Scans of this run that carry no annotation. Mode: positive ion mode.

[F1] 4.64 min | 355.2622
355.2605:100
353.2427:31
353.1921:12
335.2276:22
321.1234:12
288.2133:14
279.1393:13
213.1649:14
199.1316:13
171.1128:12
147.1154:18
145.1000:23
135.0770:20
109.1019:14

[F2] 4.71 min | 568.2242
546.2151:16
545.2084:100
528.2006:12
527.1996:76
509.1858:12
465.2506:14
448.2484:10
447.2448:23
430.2289:13
429.2295:41
412.2203:13
411.2191:54
394.2119:8
393.2095:21

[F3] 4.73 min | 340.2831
340.2815:100
322.2732:9
321.2389:11
321.1201:19
298.6900:9
297.1907:9
293.1260:9
292.2660:8
278.0660:9
265.1425:8
263.9180:11
219.1683:9
192.1286:9
180.1062:9

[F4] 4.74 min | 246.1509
246.1508:100
229.0491:7
215.1770:9
215.1446:6
210.0940:8
200.1474:9
190.0981:7
189.8944:6
163.1189:6
142.1619:10
118.8561:8
101.0435:10
88.0224:9
77.0383:6

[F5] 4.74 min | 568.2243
547.2147:8
546.2068:15
545.2089:100
528.2009:20
527.1971:45
469.2893:14
465.2486:13
447.2402:31
430.2345:10
429.2294:44
412.2219:15
411.2173:43
393.2092:19
86.0968:11

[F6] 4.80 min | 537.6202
537.6218:30
535.3206:12
531.6143:25
483.2635:14
251.0964:14
235.1084:12
229.1199:43
201.1233:100
175.1173:17
140.0671:14
136.0746:40
129.1018:22
102.0580:14
86.0977:50

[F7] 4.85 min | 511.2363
511.2439:6
509.5233:9
509.3114:8
509.2843:9
508.3183:6
505.2881:7
431.2701:9
414.2667:22
413.2668:100
397.3074:17
374.2731:6
171.1180:8
155.0815:6
86.0982:10

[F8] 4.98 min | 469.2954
465.2505:57
458.2881:52
457.7862:66
448.7798:29
447.2399:100
446.2818:23
431.2797:22
429.2265:33
428.2670:26
419.2614:39
411.2162:28
410.2641:36
401.2510:20
355.2642:63

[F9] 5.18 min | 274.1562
272.1516:85
233.1312:100
226.0942:59
224.1219:87
220.1194:46
215.1203:68
196.0956:51
183.1166:69
173.1364:57
159.0564:53
147.1226:87
145.0981:54
131.0875:47
115.9660:44

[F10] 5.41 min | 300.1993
300.2024:71
284.1741:19
283.1707:100
282.2821:20
265.1794:28
225.1641:25
223.1670:32
200.1645:29
200.1393:47
156.0761:20
147.0744:21
121.0652:24
107.0875:18
93.0741:28

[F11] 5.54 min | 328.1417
328.1425:100
310.1297:27
298.1321:85
289.1209:13
287.1286:7
268.1188:20
259.1189:14
245.1198:10
238.1042:13
233.1208:7
228.1220:6
216.1141:7
208.0980:21
96.9994:7

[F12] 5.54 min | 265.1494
263.1458:26
254.1461:47
253.8716:13
251.1351:17
243.1304:14
242.1324:61
233.1329:61
229.0674:13
224.1274:100
215.1225:39
206.1140:21
177.0827:17
170.0797:16
169.0681:15

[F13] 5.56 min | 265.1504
263.1501:28
254.1416:40
251.1412:22
245.1435:12
243.1393:13
242.1336:100
233.1302:68
232.8425:13
224.1255:73
215.1166:15
207.0580:17
206.1143:19
198.9499:13
93.0719:13

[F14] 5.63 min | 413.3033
413.3018:100
411.2681:12
411.1562:9
410.8448:9
405.9625:11
397.3121:15
395.2906:15
305.2092:10
265.1980:11
253.1916:22
251.1520:11
229.1949:11
201.1665:9
163.1472:11

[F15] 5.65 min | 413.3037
413.3075:100
411.2412:18
395.2900:22
303.2432:11
252.1876:14
239.1793:12
227.1775:14
197.1331:13
185.1338:28
161.1328:19
159.1160:30
157.0867:15
109.0878:12
104.0756:15

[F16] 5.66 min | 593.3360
593.3358:42
591.3145:11
578.3641:5
571.2751:5
553.2512:9
468.2466:9
343.1646:15
304.1711:33
303.1685:80
301.1530:9
181.1035:16
180.1034:100
164.0736:6
124.0758:7

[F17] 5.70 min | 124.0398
124.0396:100
121.0341:5
113.9663:4
83.0616:3

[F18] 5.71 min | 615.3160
615.3120:100
613.3074:18
612.4479:8
611.4396:8
384.8209:7
325.1526:17
314.1563:12
313.1505:59
311.1411:7
202.0861:26
187.1098:7
181.0989:7
146.0561:15
86.0980:13

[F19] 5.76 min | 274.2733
274.2704:100
264.1457:7
257.1913:7
256.2605:13
250.1255:8
228.1950:7
224.1207:7
218.0825:9
200.1099:10
189.1039:6
161.1301:5
157.0191:7
131.0856:6
88.0770:7

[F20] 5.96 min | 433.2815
433.2788:89
431.3085:13
416.2696:7
415.3232:6
415.2707:43
414.3178:7
413.3013:18
397.3104:6
355.2677:6
267.1769:6
234.2282:5
138.0485:6
137.0460:100
133.0647:7

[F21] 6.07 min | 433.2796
433.2834:87
431.3095:14
431.2781:5
431.2238:6
416.2780:9
415.3230:10
415.2680:40
395.2946:6
297.1294:8
138.0475:6
137.0458:100
133.1029:6
133.0659:22
83.0891:7

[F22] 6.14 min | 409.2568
409.2532:100
407.2380:12
406.7342:10
394.2363:11
394.1895:7
391.3729:7
370.3244:6
357.2799:19
320.2998:11
272.2233:13
271.2269:33
263.2180:7
175.1485:9
84.0828:8

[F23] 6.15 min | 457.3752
457.3740:100
455.3140:6
455.2588:11
454.6892:4
422.3480:7
380.3158:6
367.1702:6
357.2674:5
345.6976:4
286.1402:5
175.1163:6
158.0902:4
140.0668:7
116.0734:7

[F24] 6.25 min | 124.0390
124.0394:100
80.0492:2

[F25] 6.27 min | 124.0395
124.0863:8
124.0400:100
124.0039:5
123.0992:5
123.0829:4
123.0535:11

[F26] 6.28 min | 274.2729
274.2702:100
256.2577:16
247.0469:9
245.1397:12
226.2429:9
224.1258:33
215.1166:15
199.1827:9
193.1232:15
186.0969:10
145.1264:10
137.1344:9
122.0258:9
95.0869:9

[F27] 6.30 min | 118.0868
118.0868:100
107.0260:15
101.0600:12
100.0726:10

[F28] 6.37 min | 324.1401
324.1443:100
314.2059:10
304.2462:12
287.2118:10
285.1619:14
277.2116:21
277.1365:20
220.9892:10
213.1809:9
199.9780:12
173.0344:10
155.0288:42
144.0904:10
114.0581:11

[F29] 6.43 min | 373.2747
373.2709:55
371.2593:12
356.2739:25
355.2608:100
261.1881:15
247.1718:13
245.1512:20
227.1684:9
169.1203:9
161.1315:10
133.1004:10
95.0882:9
93.0702:14
85.0671:12

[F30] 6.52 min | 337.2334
337.2300:100
335.7263:6
335.2508:7
335.2162:49
330.8469:7
321.2900:7
318.2747:5
317.7994:5
311.2532:5
274.7003:6
121.1044:6
101.1065:5
101.0442:5
97.0974:6

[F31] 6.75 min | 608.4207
608.4221:78
599.4260:15
467.2714:24
450.2590:15
449.2552:60
447.2432:10
432.2433:11
431.2441:36
413.2338:30
395.2242:14
358.2807:29
357.2782:100
247.1710:10
201.1633:12

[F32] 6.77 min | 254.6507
246.1499:23
237.1440:12
234.1392:58
233.1257:10
225.1329:100
216.1274:16
185.0490:12
179.0740:10
178.0927:12
177.0870:11
171.0327:11
170.0780:10
164.0774:12
161.0264:9

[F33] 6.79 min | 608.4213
608.4223:76
605.3761:8
468.2709:9
467.2680:30
450.2645:8
449.2604:63
432.2547:11
431.2463:43
414.2398:11
413.2341:26
358.2813:26
357.2781:100
275.1978:11
216.0629:9

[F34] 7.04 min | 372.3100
372.3091:100
370.3178:6
370.2665:7
357.2751:5
338.1259:4
335.3070:4
324.3030:4
313.2401:19
280.1481:4
273.2279:4
214.1395:6
149.0290:4
95.0917:4
85.0309:21

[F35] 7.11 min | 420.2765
420.2772:100
402.2746:2
389.2322:4
286.2458:7
285.2409:51
211.0831:3
210.0784:11
192.0693:2
184.0717:2
179.0381:12
174.0577:5
161.0266:2
134.0272:11
123.1174:2

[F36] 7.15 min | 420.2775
420.2769:100
402.2676:2
389.2410:3
286.2454:9
285.2414:70
211.2072:2
211.0777:2
210.0792:17
179.0364:11
174.0567:6
134.0278:11
123.1180:2
107.0153:2
102.0552:4

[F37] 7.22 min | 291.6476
283.1455:50
261.1340:29
240.0994:67
228.9770:41
216.9786:33
198.9653:62
184.0735:100
180.9553:41
167.0432:36
136.9329:35
125.0001:89
112.9926:30
104.1081:66
86.0979:80

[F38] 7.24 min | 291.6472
283.1424:69
240.1044:59
216.9768:61
210.9663:25
209.0471:25
184.0720:100
180.9571:34
174.0435:25
154.9440:78
125.0009:29
112.9903:29
104.1034:26
86.0989:59
81.0727:24

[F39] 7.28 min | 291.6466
273.0069:33
255.2233:29
240.0957:54
228.9764:41
218.1123:28
201.1726:33
184.0719:100
180.9579:37
166.0631:47
157.0327:31
155.0203:32
153.1263:33
136.9298:39
104.1100:32

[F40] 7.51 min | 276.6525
269.9791:59
262.1400:56
261.2246:78
256.0108:57
252.9484:63
212.8658:57
195.1367:59
182.0589:65
131.0823:54
115.0834:63
112.9919:61
104.1058:100
95.0860:80
81.0760:63

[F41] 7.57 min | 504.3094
504.3048:100
502.2921:21
496.3397:10
487.3034:10
486.2988:27
485.7821:9
364.2864:12
363.2891:64
313.2750:20
216.0635:10
195.0052:13
184.0722:35
124.9995:13
104.1079:50

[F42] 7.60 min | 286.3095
286.3085:100
284.2981:5
277.1520:15
271.2265:5
269.3051:14
268.2979:83
240.0914:6
184.0732:10
172.9568:7
154.9439:6
131.0013:7
112.9917:7
104.1056:6
83.0873:5

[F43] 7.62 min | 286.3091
286.3075:100
284.2911:8
277.1524:20
276.8778:8
271.2263:8
271.2010:6
269.3004:14
268.2973:89
267.2831:5
240.0967:5
228.9718:6
172.9523:6
154.9382:12
86.0948:5

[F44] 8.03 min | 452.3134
452.3112:100
450.7679:4
450.3589:16
450.3017:12
449.3721:5
449.3133:13
434.3009:10
399.3087:5
314.2753:5
313.2741:12
298.3100:13
281.3044:12
280.2988:80
155.0091:7

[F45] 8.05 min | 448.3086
448.3089:100
446.3739:3
434.2978:3
314.2764:9
313.2711:65
280.2975:9
239.2363:4
210.0784:21
180.0361:3
179.0390:14
174.0541:5
162.0218:3
146.0582:2
134.0266:12

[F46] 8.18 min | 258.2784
258.2766:100
256.2973:14
243.1379:5
240.2060:6
239.2324:9
239.0984:6
221.1513:5
190.0388:6
154.9426:9
136.9333:6
131.0463:7
114.0903:6
100.0784:5
85.1024:10

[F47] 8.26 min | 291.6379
289.9273:37
287.7029:39
283.9353:31
280.1977:79
276.1645:63
271.1589:40
249.0464:47
246.9899:44
216.9474:31
199.9440:54
180.9544:31
174.9840:51
162.0693:41
136.9324:100

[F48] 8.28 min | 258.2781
258.2776:100
256.2939:4
239.2440:7
228.9661:4
221.1830:4
221.1591:5
169.1672:6
144.0499:4
136.9351:10
103.0787:3
85.1023:10

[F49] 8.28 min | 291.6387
283.1597:76
267.1211:33
249.1870:71
240.1053:89
237.9452:42
228.9629:47
190.9597:71
179.1027:36
174.9798:49
164.9764:60
161.0706:80
154.9416:100
136.9320:29
130.9924:47

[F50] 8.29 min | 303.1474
292.1377:42
279.1499:42
270.1477:36
246.9879:22
228.9789:83
210.9685:43
192.9581:26
190.9662:36
172.9512:61
154.9425:91
136.9318:100
118.9184:21
89.0450:25
88.0401:76

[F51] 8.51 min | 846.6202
548.3583:5
548.3007:2
547.3561:28
546.3528:100
489.2837:2
488.2823:9
487.2791:39
443.2523:1
342.3076:1
341.3034:6
146.9818:3
104.1078:10

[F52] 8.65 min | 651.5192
649.4344:4
371.1845:3
355.1947:6
353.2583:6
352.2509:12
351.2499:61
325.2381:5
324.2557:16
323.2554:100
322.2428:7
321.2403:48
283.2602:12
261.2154:3
121.1011:3

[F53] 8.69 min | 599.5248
301.2619:2
300.2607:23
299.2568:100
284.2620:2
283.2630:11
281.2483:8
265.2498:2
263.2376:4
253.2517:4
245.2257:2
184.0735:5
141.1274:6
123.1168:2
111.1172:2

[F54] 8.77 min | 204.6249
202.1204:17
193.1168:100
184.1140:8
169.0742:6
167.0233:19
167.0012:9
149.0106:58
131.0027:32
121.1044:9
97.0984:5
95.0871:6
86.9801:7
81.0709:6
79.0566:6

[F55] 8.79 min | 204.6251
202.1232:24
193.1187:100
184.1161:12
167.0234:39
159.1334:6
149.0134:59
135.1163:10
131.0018:52
123.1160:6
121.1001:14
111.0802:4
109.0971:5
95.0828:4
83.0886:8

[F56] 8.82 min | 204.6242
202.0942:5
195.1223:5
194.1212:5
193.1154:100
184.1236:6
167.0200:22
164.9959:4
149.0118:43
139.1123:4
131.0014:27
121.1035:5
99.0885:5
83.0866:19
81.0719:8

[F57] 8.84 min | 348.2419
348.2422:100
346.2533:7
330.2025:5
329.2614:10
329.1996:19
311.2568:9
311.1864:31
293.1805:9
237.2217:10
223.0493:6
193.1153:5
149.0089:6
131.0027:11
121.0988:7

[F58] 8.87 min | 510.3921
510.3886:81
508.3767:27
495.3075:7
477.2953:7
348.7423:20
348.2413:44
342.3089:23
341.3030:100
311.1914:9
230.1331:8
184.0733:33
155.0098:14
124.9993:8
104.1076:51

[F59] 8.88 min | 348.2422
348.2414:100
346.2359:8
330.1994:5
329.2697:6
329.2015:29
312.1942:7
311.1872:20
293.1865:5
237.2223:12
230.1344:11
193.1152:5
131.0026:6
121.1000:5
112.0288:7

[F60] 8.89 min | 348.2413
348.2423:100
346.2383:5
330.2687:5
329.1983:18
311.2596:8
311.1871:26
293.1724:5
237.2178:15
223.0515:11
217.1669:4
149.0091:10
135.1186:5
107.0898:5
95.0895:7

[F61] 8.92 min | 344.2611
344.2596:100
342.7533:10
342.3027:10
342.1706:12
337.2144:8
327.2896:11
327.2307:14
279.2456:11
240.2645:14
237.2269:15
188.1227:12
151.1107:10
121.1003:9
95.0879:12

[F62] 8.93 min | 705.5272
538.8907:3
538.3885:4
525.8868:3
525.3825:7
378.2687:25
377.2653:100
374.7593:3
374.2577:5
361.7513:6
361.2492:14
352.2528:13
351.2498:63
230.1323:3
184.0735:7

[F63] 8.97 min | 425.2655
425.2637:100
423.3097:3
423.2548:1
383.2760:1
374.2576:1
370.3076:1
369.3003:7
322.2527:1
292.2663:2
184.0450:1
183.0474:1
155.0092:1
144.0981:3
85.0298:18

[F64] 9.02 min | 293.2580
293.2571:100
265.2190:3
264.2200:16
263.2032:2
249.1960:10
207.1481:1
179.1107:1
167.1170:1
166.1082:4
165.1061:2
150.0778:2
138.0788:2
136.1019:2
81.1100:1

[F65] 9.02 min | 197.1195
197.1222:38
192.1188:27
183.1131:37
181.1260:9
175.1516:17
167.0215:100
151.1519:9
149.0091:78
135.1146:14
131.0004:96
124.0767:12
98.9735:15
81.0715:36
81.0538:9

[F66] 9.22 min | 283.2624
280.2481:39
253.1355:38
220.2110:40
219.2132:100
213.1799:54
199.1662:84
163.1518:44
153.1299:67
149.1307:40
133.0889:46
123.1190:62
107.0828:61
85.1024:85
83.0820:39

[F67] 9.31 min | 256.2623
256.2622:100
239.1431:1
219.2110:1
130.1212:1
103.0968:1
102.0915:1
97.1005:1
88.0765:1
86.0580:1
85.1023:1

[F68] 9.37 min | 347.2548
347.2558:100
345.2341:7
340.2353:4
333.2624:7
331.2126:6
327.7742:4
319.1938:9
225.1352:5
167.0252:4
159.1119:4
131.0845:4
112.0274:7
85.0948:6
83.0900:8

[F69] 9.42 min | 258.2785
258.2772:100
256.2624:17
256.2200:3
236.1308:3
227.2491:3
213.0398:3
212.1252:4
159.9694:3
149.1265:3
126.9883:2
111.0944:3
101.1248:3
85.1043:2
81.0715:4

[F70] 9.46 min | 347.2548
347.2545:100
345.3175:2
345.2393:5
331.2196:3
327.2548:2
324.7426:2
321.2864:2
313.2663:7
257.2321:2
239.2390:3
231.1535:2
224.0732:2
185.9215:2
102.9356:2

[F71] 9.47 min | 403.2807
403.2804:100
401.2821:10
299.2622:1
298.2585:3
240.2700:1
167.0928:1
166.0854:3
120.0813:1

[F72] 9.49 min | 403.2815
403.2820:100
401.3922:1
401.2831:17
384.2554:1
299.2615:1
298.2630:3
240.2667:2
167.0876:1
166.0864:7
120.0811:5
116.0513:1

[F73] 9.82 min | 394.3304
394.3297:54
376.7760:3
376.3185:6
376.2693:10
349.3273:5
348.3242:13
339.2188:5
263.2361:8
175.1476:3
133.1033:10
132.1017:100
109.1023:3
86.0978:55
81.0731:3

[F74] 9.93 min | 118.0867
118.0860:100
115.9696:5

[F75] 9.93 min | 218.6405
217.1034:13
216.1727:13
207.1302:44
198.1269:8
167.0195:33
163.1529:7
159.0736:7
149.0131:100
131.0036:31
123.1190:7
111.0803:8
109.0997:7
83.0866:8
81.0719:7

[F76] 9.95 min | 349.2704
349.2693:100
347.3221:3
347.2575:34
334.2974:2
331.2769:3
260.2357:2
236.2081:2
187.8462:3
164.0944:2
157.1256:2
139.1077:2
125.1316:2
119.0897:2
80.0590:2

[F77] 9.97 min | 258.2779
258.2781:100
225.1400:4
207.1311:27
201.0240:2
167.0229:3
149.0146:5
131.0038:5
127.0858:3
112.9875:2
109.1038:4
95.0877:4
84.0899:3
83.0863:8

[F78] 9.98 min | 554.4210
554.4204:22
413.2609:5
395.2454:3
377.2743:10
376.7757:42
376.2729:100
358.2290:3
357.2335:9
340.2257:4
339.2198:18
321.2078:6
244.1495:13
223.0468:3
131.0021:5

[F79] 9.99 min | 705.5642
703.5740:9
380.2841:4
379.2784:16
376.7793:2
376.2702:1
353.2691:2
351.2855:4
351.2407:2
350.2740:19
349.2696:100
348.2618:3
347.2516:13
346.2512:2
184.0730:20

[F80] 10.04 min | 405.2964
405.2968:100
403.4014:1
403.2327:2
389.3145:1
387.4740:1
387.3405:2
386.2548:2
371.3039:1
365.2468:1
358.2206:1
172.1403:2
171.1382:18
133.1044:1
95.0876:2

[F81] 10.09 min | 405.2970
405.2963:100
403.3403:2
403.2260:3
387.2127:1
384.2775:1
364.1830:1
226.2230:1
219.2043:1
219.0211:1
172.1354:2
171.1368:5
168.0110:2
109.1060:1
90.0562:1

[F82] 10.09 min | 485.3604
485.3597:100
483.4225:6
483.3802:8
482.4213:13
482.3705:3
397.9658:1
341.2995:2
340.2499:1
336.2770:2
313.2750:2
256.1690:1
143.1445:1
86.0326:1
85.0281:2

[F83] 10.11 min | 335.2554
335.2556:100
333.2900:13
318.3059:3
317.2928:4
317.2378:5
299.2914:5
286.2941:3
234.0901:3
222.2702:3
205.1441:3
163.1202:3
143.0023:3
132.1006:3
93.0564:5

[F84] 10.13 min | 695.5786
693.5673:4
693.5044:2
383.3124:2
382.3004:1
381.2857:3
380.2847:21
380.2392:2
379.2805:100
377.2630:1
376.3164:1
341.2946:2
340.2879:15
339.2858:77
337.2684:4

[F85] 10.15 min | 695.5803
693.5546:5
693.4907:2
660.2845:2
659.2880:8
383.3120:2
381.2925:4
380.2829:24
379.2811:100
377.2662:3
341.2885:2
340.2878:11
339.2850:63
337.2703:5
335.2724:2

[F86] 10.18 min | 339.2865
339.2868:100
337.2727:20
329.1988:2
325.2793:2
304.9233:2
279.2333:3
253.2233:1
245.2357:2
200.1214:1
191.1459:2
186.1100:1
181.1587:1
135.1162:1
100.0763:1

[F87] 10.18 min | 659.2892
659.2884:100
657.5447:1
657.4946:1
640.3148:1
639.3138:2
638.3416:1
638.2994:1
525.1719:1
347.2568:2
345.2144:1
341.2953:2
340.2900:7
339.2849:22
175.0137:1

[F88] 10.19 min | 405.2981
405.2968:74
403.2845:3
403.2306:3
386.3116:3
358.3106:3
299.1984:3
167.0874:9
166.0862:100
155.0133:3
149.0592:5
131.0489:4
121.0848:6
120.0817:86
95.0887:4

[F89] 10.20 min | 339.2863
339.2857:100
337.2680:27
330.2737:1
329.6605:1
325.2693:3
321.3112:1
302.1277:1
295.2099:1
279.2359:1
271.9044:1
205.1226:1
153.1270:1
111.1188:2
81.0718:1

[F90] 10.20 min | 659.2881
659.2891:100
657.4810:1
656.4688:1
639.3125:2
583.2415:1
363.2188:1
351.2242:1
347.2547:3
345.2051:2
341.2927:3
340.2897:20
340.2496:1
339.2861:41
286.3125:1

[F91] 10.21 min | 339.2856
339.2859:100
337.2697:24

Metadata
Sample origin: Mus musculus
Mass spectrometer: maXis
Sample: treatment: high-fat diet; extract: ethanol-water (9:1); time: 5 months; health: NASH driven HCC, TGFbrko; method: reverse phase C18, ESI positive, maXis Impact HD; antibiotics: none; strain: FVB; material: feces
Title: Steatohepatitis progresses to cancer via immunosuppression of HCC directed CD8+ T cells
